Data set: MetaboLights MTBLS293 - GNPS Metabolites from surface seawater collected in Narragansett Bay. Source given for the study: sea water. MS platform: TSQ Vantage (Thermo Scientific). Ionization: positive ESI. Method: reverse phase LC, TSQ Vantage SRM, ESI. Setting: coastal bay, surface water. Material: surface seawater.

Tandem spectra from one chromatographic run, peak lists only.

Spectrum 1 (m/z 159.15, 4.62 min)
58.9871, 29
69.9160, 32
71.9864, 234
87.0354, 30
101.8648, 48
103.0407, 132
106.9804, 82
113.0201, 148
114.0397, 626
114.9392, 322
116.0867, 206
117.0469, 292
117.8628, 809
118.9749, 31
125.9306, 29
128.9828, 24
130.9711, 159
137.9166, 46
141.0376, 1000
141.9704, 135
147.1040, 54
150.0644, 37

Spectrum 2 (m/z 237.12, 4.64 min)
125.0063, 250
166.0139, 1000
181.1001, 29
191.0676, 175
219.0690, 113

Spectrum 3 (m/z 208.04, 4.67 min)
109.9684, 69
126.1183, 56
134.0918, 44
136.1643, 74
136.9254, 37
139.9284, 51
145.1708, 34
147.0920, 48
148.0837, 46
149.1203, 181
150.0828, 63
151.9213, 447
161.1091, 53
163.0769, 46
165.8958, 77
166.8543, 1000
170.1167, 27
179.9668, 26
181.0485, 81
185.0223, 289
189.8851, 540
191.1594, 166

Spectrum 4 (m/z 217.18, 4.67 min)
83.0802, 131
89.9368, 153
98.9150, 89
110.9830, 275
117.0662, 81
126.9949, 576
145.0514, 375
147.0338, 56
155.0389, 1000
156.8557, 120
160.0081, 106
160.9791, 149
170.8867, 331
171.9100, 242
173.0201, 909
174.9999, 637
175.9621, 305
177.2218, 180
185.1411, 209
189.0513, 510
198.9192, 995
201.9271, 197

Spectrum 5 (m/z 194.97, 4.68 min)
57.9254, 44
88.9998, 174
107.0002, 38
133.0220, 197
135.0063, 253
138.0858, 171
139.0076, 21
150.1473, 44
151.0513, 90
152.9834, 70
153.8923, 1000
159.0174, 38
166.0236, 59
166.8345, 22
171.8020, 23
177.0281, 303
178.0678, 27
180.0776, 173

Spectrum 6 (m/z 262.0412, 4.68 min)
86.0087, 100
149.9223, 218
165.9670, 26
171.8480, 22
215.0531, 21
216.9751, 1000
219.2380, 35
220.8501, 42
222.0349, 52
234.7380, 54
244.9887, 181

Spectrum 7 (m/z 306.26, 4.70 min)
144.8482, 79
216.8083, 94
253.0113, 78
264.8852, 28
288.0744, 111
289.0032, 1000

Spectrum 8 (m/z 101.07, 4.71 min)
55.9558, 89
56.9486, 62
68.9633, 22
72.9126, 230
74.9968, 54
77.9482, 71
82.9486, 1000

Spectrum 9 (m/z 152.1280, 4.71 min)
91.0145, 30
92.9667, 50
97.0629, 81
106.9765, 76
110.0744, 44
111.0341, 113
112.0467, 267
115.9343, 29
124.9814, 733
126.0289, 131
134.9082, 692
135.9115, 1000

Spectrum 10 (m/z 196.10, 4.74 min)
81.0614, 98
83.0276, 58
88.9427, 34
94.9315, 51
96.0601, 31
108.9938, 102
111.9686, 50
117.0296, 68
133.1158, 48
136.9800, 46
149.9265, 264
151.0752, 94
153.0674, 36
153.8301, 143
154.9099, 1000
155.8685, 74
160.9259, 629
168.1186, 122
178.1366, 148
178.9892, 798
181.0502, 268
187.0782, 98

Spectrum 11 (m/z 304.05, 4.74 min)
145.0932, 125
149.1702, 53
173.0789, 379
186.8820, 220
205.0496, 41
207.2327, 74
224.2488, 106
229.2474, 115
230.9993, 106
258.0958, 166
259.0800, 49
261.0896, 98
261.9124, 74
262.8151, 1000
267.9626, 95
269.2752, 177
275.9215, 56
280.7436, 137
281.9440, 47
285.0684, 231
285.9324, 908
286.7973, 501

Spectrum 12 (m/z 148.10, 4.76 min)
59.0265, 42
62.9716, 43
77.9552, 88
86.0551, 268
101.9752, 440
103.0386, 437
103.9227, 164
105.0115, 642
106.9359, 124
112.1289, 323
114.1197, 80
114.9996, 59
120.0211, 167
121.1073, 116
127.0135, 147
129.9140, 1000
130.9002, 532
138.1215, 51

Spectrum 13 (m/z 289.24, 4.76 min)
109.1086, 118
142.1191, 78
172.2188, 385
174.8972, 177
181.9986, 182
195.0287, 148
200.1111, 130
210.0833, 43
215.8879, 301
216.7846, 87
220.9048, 649
227.0003, 208
230.8891, 289
233.0348, 306
242.9071, 671
244.0833, 40
245.1978, 1000
247.8508, 990
249.2850, 166
259.0500, 227
271.0187, 211
274.1588, 348

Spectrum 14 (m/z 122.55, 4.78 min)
78.9399, 146
80.9650, 128
94.9285, 52
101.9454, 789
104.0201, 1000
104.9841, 277
113.9676, 39

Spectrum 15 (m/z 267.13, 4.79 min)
98.9462, 21
120.0667, 24
165.9785, 843
185.1056, 42
209.1740, 28
211.0555, 50
221.1156, 428
225.8822, 123
231.0957, 94
249.0462, 1000
261.0146, 25

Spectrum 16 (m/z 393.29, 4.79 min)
113.9225, 73
149.0132, 964
149.9636, 1000
150.9363, 965
168.2142, 296
169.0779, 116
251.0755, 175
258.9662, 44
279.1627, 182
279.8342, 538
281.0918, 160
284.8979, 87
303.0949, 458
324.8892, 163
346.9732, 55
348.9088, 186
351.2018, 96
351.7618, 155
356.7386, 90
357.3965, 255
358.0439, 79
374.7530, 494

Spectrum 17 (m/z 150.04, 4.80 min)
87.9980, 186
103.9557, 95
109.0161, 58
122.0109, 85
123.0642, 40
131.8805, 1000
133.0816, 439
146.1221, 82

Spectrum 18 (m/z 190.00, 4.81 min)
82.9883, 37
84.9815, 32
100.1236, 59
113.9884, 47
119.9747, 61
131.9650, 23
132.9610, 51
133.8924, 53
144.0522, 65
145.1101, 134
147.1301, 68
148.0824, 118
148.9558, 1000
162.0741, 34
162.8892, 33
166.9882, 40
171.0841, 46
172.0805, 174
172.9776, 471

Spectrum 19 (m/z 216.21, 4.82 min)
96.0307, 29
113.0323, 31
153.9566, 51
155.1585, 43
156.0112, 148
160.0276, 35
169.9501, 240
172.9620, 25
174.8273, 1000
183.9682, 23
187.9306, 146
192.9753, 70
198.1049, 275
199.0851, 370
207.1242, 150

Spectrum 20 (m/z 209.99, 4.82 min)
69.8861, 57
72.8934, 37
110.0956, 55
127.1453, 35
137.8969, 64
139.1544, 49
149.9105, 109
154.1579, 108
166.1920, 73
167.0192, 90
168.0681, 72
168.8041, 578
173.0991, 41
174.0796, 60
175.0444, 47
182.0755, 117
183.0709, 115
190.9772, 119
192.0170, 281
192.9586, 1000
194.1496, 229
197.8310, 178

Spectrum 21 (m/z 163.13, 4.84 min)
59.0894, 21
72.9129, 248
81.0326, 22
89.0798, 91
91.0638, 398
94.8646, 35
101.0008, 55
106.9642, 335
118.1002, 39
119.0162, 20
120.0505, 45
120.9526, 1000
121.8528, 370
123.0699, 23
128.0589, 38
134.9760, 31
135.9257, 20
138.9837, 48
145.0377, 151
146.0902, 77

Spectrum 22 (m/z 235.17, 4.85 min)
174.8158, 22
179.0641, 1000
188.9675, 200
191.0063, 80
193.0452, 223
193.9300, 985
199.1579, 72
206.8401, 59
212.0167, 42
217.2240, 54
217.9353, 32

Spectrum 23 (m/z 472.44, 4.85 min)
148.9502, 213
260.9075, 201
284.2801, 327
288.2859, 119
304.1406, 98
311.1953, 160
326.1667, 28
377.1066, 125
414.4549, 150
427.0202, 1000
430.2921, 166
453.9535, 534
454.5267, 144
455.0770, 308

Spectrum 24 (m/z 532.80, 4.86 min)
201.1183, 70
202.1181, 45
267.9412, 68
281.7500, 47
317.1606, 163
367.0306, 93
368.0237, 72
396.4088, 167
414.0981, 187
414.9062, 289
418.4457, 124
441.1136, 59
442.0997, 261
468.2791, 144
469.0000, 30
469.7477, 180
486.3765, 131
501.0308, 77
508.6024, 235
514.2814, 58
515.2025, 1000

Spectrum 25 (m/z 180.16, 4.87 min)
95.1300, 22
98.0852, 74
113.0677, 164
120.8758, 26
136.9541, 29
138.0848, 222
138.9777, 67
142.0954, 62
161.9734, 1000
163.0877, 493
164.9642, 139
167.9698, 113
171.1788, 87

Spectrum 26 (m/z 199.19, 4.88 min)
69.9948, 43
80.9425, 79
82.0300, 48
82.9388, 77
83.9692, 84
85.8936, 64
93.0388, 52
94.0693, 39
95.0043, 66
96.9986, 120
100.0348, 42
100.9505, 44
107.0593, 80
108.0140, 104
110.0946, 54
111.0130, 131
122.1636, 69
157.0987, 162
157.9132, 1000
162.9778, 58
181.0743, 272
182.0655, 35

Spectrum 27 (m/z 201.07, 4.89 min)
81.0641, 52
83.0242, 63
88.0062, 36
98.8694, 53
101.0520, 48
109.1177, 22
111.0574, 44
113.9678, 171
122.1491, 22
129.0350, 513
141.1429, 26
145.1022, 31
155.0538, 159
156.1171, 163
158.1050, 42
158.9055, 114
159.9942, 457
169.1004, 87
172.9384, 22
180.0444, 62
182.9901, 1000
183.9268, 67

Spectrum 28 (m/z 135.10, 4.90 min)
59.0083, 167
62.9199, 180
72.9405, 81
77.0303, 21
90.0632, 49
90.9900, 209
92.9894, 55
99.0148, 117
100.8832, 72
106.9270, 1000
113.9024, 152
116.9844, 620
117.8772, 115

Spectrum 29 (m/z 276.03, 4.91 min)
106.0373, 34
135.0897, 63
170.0795, 68
179.2218, 41
193.1089, 177
195.9623, 53
196.7892, 22
201.0000, 23
207.2344, 122
219.1667, 27
229.9521, 93
231.2832, 88
233.0388, 24
234.0340, 37
234.8613, 1000
239.2500, 20
239.9360, 197
241.2404, 121
248.1286, 30
255.8127, 114
258.1189, 365

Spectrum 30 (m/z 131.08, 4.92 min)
69.9545, 41
73.9305, 92
84.8758, 896
86.0534, 158
86.9996, 228
88.0823, 43
88.9031, 30
89.9143, 899
101.0257, 167
101.9665, 29
109.9193, 198
112.9939, 610
113.9170, 1000
118.8710, 80

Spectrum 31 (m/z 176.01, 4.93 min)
89.0218, 73
104.0289, 24
115.1072, 38
133.0247, 105
133.9720, 75
134.9668, 46
136.1245, 20
143.9511, 21
146.1483, 41
147.9710, 86
157.9270, 1000
159.0148, 365

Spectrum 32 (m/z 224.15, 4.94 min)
93.1108, 97
140.0366, 31
165.0471, 743
177.0207, 112
178.1298, 747
178.8331, 30
182.8518, 1000
200.8759, 63
207.0531, 260
209.0322, 28
215.1632, 26

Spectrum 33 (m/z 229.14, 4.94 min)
82.9909, 32
100.9765, 29
103.1025, 20
111.0737, 40
116.0050, 262
122.9518, 25
128.9593, 218
141.0320, 28
145.1414, 36
146.9485, 339
150.9210, 32
179.0821, 44
183.0514, 49
185.1305, 84
186.1637, 59
186.9019, 88
187.9895, 114
193.0764, 140
198.0490, 23
211.0607, 1000
212.0703, 48
217.8493, 23

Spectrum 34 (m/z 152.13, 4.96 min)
89.9835, 121
107.0166, 58
107.9757, 226
110.1402, 57
110.9718, 252
112.0214, 62
116.8823, 22
124.1371, 53
125.0110, 106
133.9523, 237
134.9716, 1000
143.0513, 67

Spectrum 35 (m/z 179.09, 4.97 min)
57.0265, 24
72.9777, 113
80.9272, 65
83.0225, 30
88.9033, 264
97.1343, 23
108.9952, 170
119.0630, 128
121.0575, 121
123.0808, 109
131.9651, 31
133.0483, 180
136.0968, 146
136.9852, 1000
137.9615, 401
139.1643, 49
151.1181, 780
152.1343, 90
158.9162, 36
160.9672, 854
162.0793, 42
169.8305, 132

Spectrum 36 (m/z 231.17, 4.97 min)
71.9416, 1000
86.0192, 32
131.9817, 335
140.9501, 23
143.0521, 69
148.9780, 30
159.0319, 34
185.1921, 276
188.0618, 29
189.1311, 85
189.9730, 112
201.1334, 42
202.1968, 21
202.9264, 24
213.1140, 262
214.1870, 63
216.0651, 35

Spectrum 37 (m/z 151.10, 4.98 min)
88.9112, 1000
95.1117, 38
105.1316, 31
106.8713, 105
109.1462, 94
109.9405, 561
130.1186, 590
132.9755, 784
134.0114, 48
138.1355, 25
138.8179, 160

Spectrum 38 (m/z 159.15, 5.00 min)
71.9456, 145
84.9489, 80
86.0309, 54
88.1165, 49
91.0683, 45
99.9887, 23
106.9730, 96
113.9573, 488
114.9796, 131
115.9920, 63
116.9129, 271
117.9712, 500
123.0442, 34
127.1168, 40
129.1421, 33
131.0515, 47
132.0229, 82
138.0206, 81
138.9199, 33
140.9279, 1000
142.0464, 51

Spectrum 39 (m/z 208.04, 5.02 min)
103.0995, 51
125.9257, 82
130.9333, 70
149.1657, 247
152.1017, 119
164.0404, 28
164.9247, 89
166.0310, 23
167.0354, 1000
173.0482, 108
174.9927, 62
180.2215, 68
184.9135, 390
190.0487, 335
191.1395, 157

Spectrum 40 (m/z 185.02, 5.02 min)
89.0516, 30
97.0481, 30
110.9349, 55
123.0857, 28
138.0194, 25
141.0408, 324
143.8734, 1000
152.9223, 33
157.1536, 70
158.0856, 25
166.9897, 616
168.1164, 122
172.9347, 31

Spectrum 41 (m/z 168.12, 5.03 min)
84.9421, 24
108.9568, 62
111.1066, 85
112.0209, 262
123.9947, 30
125.8635, 333
126.8306, 403
139.1338, 24
140.0945, 43
141.0922, 60
144.9452, 25
147.1424, 62
149.9707, 753
151.0311, 1000
156.0381, 61

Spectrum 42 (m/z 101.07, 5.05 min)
57.9944, 30
59.0312, 428
72.0068, 33
72.9822, 131
73.9216, 263
82.9316, 1000
84.0029, 127
86.0508, 21

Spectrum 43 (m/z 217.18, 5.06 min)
72.9255, 244
77.0885, 82
101.0072, 55
109.1068, 118
110.8628, 85
127.0691, 307
129.0024, 52
144.9875, 127
149.0836, 48
155.0441, 818
156.8010, 101
170.9909, 299
172.1696, 287
172.9943, 565
174.0805, 53
174.8762, 287
176.0128, 353
180.8436, 74
184.9475, 70
188.8150, 49
195.9021, 50
199.0229, 1000

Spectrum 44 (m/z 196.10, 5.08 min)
58.9251, 20
95.0224, 59
97.1208, 35
112.0217, 60
112.8934, 20
118.9530, 32
124.0146, 23
125.8969, 44
133.1447, 76
137.1621, 37
138.0513, 37
149.8371, 177
150.8472, 92
151.8718, 74
154.8807, 522
161.0312, 396
167.9895, 94
173.0436, 37
178.0866, 185
179.0201, 1000

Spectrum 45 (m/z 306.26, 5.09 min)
145.0052, 50
216.8908, 149
253.0824, 32
264.7832, 74
269.9460, 109
271.0393, 25
287.8682, 48
288.9563, 1000
293.9974, 28

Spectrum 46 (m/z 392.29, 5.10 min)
148.9234, 1000
150.0449, 474
166.8943, 306
168.0358, 86
260.7824, 153
278.9823, 205
280.0245, 335
327.0513, 21
346.0119, 24
374.0852, 55

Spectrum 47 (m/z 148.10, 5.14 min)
68.0228, 22
72.0863, 50
80.9871, 46
100.0539, 72
102.0173, 268
104.0354, 102
105.0763, 219
106.0509, 100
106.9492, 36
119.8708, 51
120.9269, 54
127.0394, 47
129.8780, 1000
135.9424, 31

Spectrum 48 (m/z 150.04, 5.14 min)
87.9266, 143
103.9725, 91
105.9054, 240
109.9247, 29
121.9308, 69
123.0069, 70
131.8637, 1000
132.9675, 441

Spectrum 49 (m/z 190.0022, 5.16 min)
58.9879, 38
82.8700, 24
84.9519, 21
102.1148, 51
114.9673, 22
128.9603, 23
143.9973, 143
144.9344, 193
146.1139, 104
147.9015, 129
148.9212, 1000
154.0283, 58
154.9158, 100
167.0499, 72
169.0199, 193
171.0263, 26
172.1677, 265
173.0910, 698
177.9559, 31
181.1026, 168

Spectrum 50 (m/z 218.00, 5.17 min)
72.9552, 110
78.9445, 28
81.9676, 22
87.9132, 37
110.9475, 34
128.0569, 53
128.8600, 36
129.9735, 60
131.1455, 47
143.9537, 78
146.1467, 94
147.0061, 33
155.1178, 271
159.1806, 55
161.8432, 34
171.9214, 199
173.1538, 189
176.8854, 1000
182.9995, 62
199.1456, 134
199.9215, 267
200.9782, 517

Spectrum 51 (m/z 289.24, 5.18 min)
112.9403, 35
145.0299, 112
147.8651, 61
149.1962, 56
158.8993, 194
195.1088, 220
197.1115, 45
208.2159, 51
222.9924, 167
226.2749, 45
226.8843, 29
229.2055, 74
242.9648, 591
245.0060, 179
246.9167, 23
247.7917, 1000
248.7895, 33
253.0163, 89
271.0069, 653
271.8673, 145

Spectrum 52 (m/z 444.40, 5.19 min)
145.0511, 27
229.2225, 88
262.7113, 29
298.0324, 45
300.1324, 126
330.1397, 37
385.2383, 127
387.2563, 100
407.8412, 102
408.9004, 249
427.0206, 1000
431.3573, 215
435.0169, 230

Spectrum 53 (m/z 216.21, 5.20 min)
71.0270, 26
74.9629, 34
98.9121, 48
111.1317, 32
122.9617, 44
148.0632, 48
158.0078, 93
169.8682, 335
171.1550, 414
172.8722, 25
173.9855, 129
174.9292, 1000
175.8672, 111
180.0361, 127
181.0251, 189
183.8918, 22
188.2002, 124
189.1557, 48
198.0835, 646
198.9976, 854

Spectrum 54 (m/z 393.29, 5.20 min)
148.9361, 1000
150.0621, 867
150.9387, 287
167.1358, 61
168.0899, 113
169.0914, 75
245.0615, 134
255.1160, 51
261.9459, 62
279.9892, 178
280.9100, 307
288.0789, 90
308.6964, 63
336.3151, 118
347.1401, 84
351.1215, 61
351.8443, 196
361.0359, 46
369.9771, 143
375.9009, 105
383.7516, 171
384.3933, 77

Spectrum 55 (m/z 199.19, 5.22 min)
72.0396, 36
78.9853, 39
80.9361, 54
82.9857, 103
83.9450, 50
93.0292, 34
95.0792, 39
96.0113, 44
96.9205, 80
97.9623, 76
101.1080, 39
108.0228, 44
111.0042, 97
111.9126, 33
122.1142, 58
124.8794, 48
137.9959, 49
140.0528, 33
157.9057, 1000
162.9500, 77
181.0421, 310
182.1808, 42

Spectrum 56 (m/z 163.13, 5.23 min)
72.9937, 62
84.8910, 24
89.0485, 22
90.9171, 385
101.0017, 31
107.0562, 281
116.8890, 144
121.0178, 1000
121.8566, 391
125.0440, 72
134.9945, 66
138.9817, 38
142.0051, 37
144.9108, 24

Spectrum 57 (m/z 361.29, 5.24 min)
175.1494, 236
195.1667, 27
216.9108, 166
226.9535, 126
230.0000, 37
232.9586, 108
247.2373, 561
258.7350, 456
275.1191, 72
282.0520, 64
286.7535, 269
319.2328, 176
320.0000, 211
323.1455, 220
325.1147, 75
342.9564, 1000
344.3371, 142

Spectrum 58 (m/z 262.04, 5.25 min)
107.1230, 48
137.1265, 39
167.8930, 28
170.8742, 59
177.1257, 159
188.0378, 21
202.0037, 112
203.1103, 175
208.9654, 209
216.0017, 249
217.1107, 226
219.0095, 283
220.0224, 314
220.8841, 1000
227.0709, 53
230.0499, 42
238.7559, 89
239.2779, 54
244.1905, 342
245.0832, 326
246.1962, 23

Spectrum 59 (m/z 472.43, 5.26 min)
340.1157, 108
348.7500, 20
352.9568, 67
368.9675, 52
371.4175, 75
383.1667, 21
394.9488, 99
400.9408, 67
427.2517, 1000
450.0464, 160
453.9555, 99
466.2790, 58

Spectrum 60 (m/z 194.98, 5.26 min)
88.9031, 83
133.0105, 124
135.0070, 257
136.0976, 36
138.0283, 75
150.0696, 20
151.1828, 23
152.9597, 71
153.8972, 1000
162.9942, 36
165.9744, 61
166.9229, 28
173.8114, 30
176.9080, 188

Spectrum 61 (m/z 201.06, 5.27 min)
68.9826, 75
88.0120, 59
95.1101, 70
111.0161, 94
113.9541, 34
128.9094, 423
131.1018, 41
138.9491, 36
140.9934, 83
145.0723, 44
151.0643, 39
154.9186, 184
157.1119, 38
158.9805, 42
159.8193, 677
164.0147, 40
164.9511, 78
172.9779, 66
174.0754, 28
183.0009, 1000
184.0148, 78
191.9382, 37

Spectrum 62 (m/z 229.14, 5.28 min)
83.0489, 50
110.8671, 25
116.0224, 57
129.0074, 219
141.0788, 36
146.9549, 346
150.9175, 40
161.1216, 27
173.0727, 22
182.9770, 25
186.1858, 23
187.1517, 31
187.8194, 63
193.1697, 98
210.9693, 1000

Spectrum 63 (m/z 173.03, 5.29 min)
89.0286, 28
89.8654, 31
126.9955, 58
130.1545, 26
131.9096, 1000
149.9778, 30
154.9771, 163
156.0574, 23
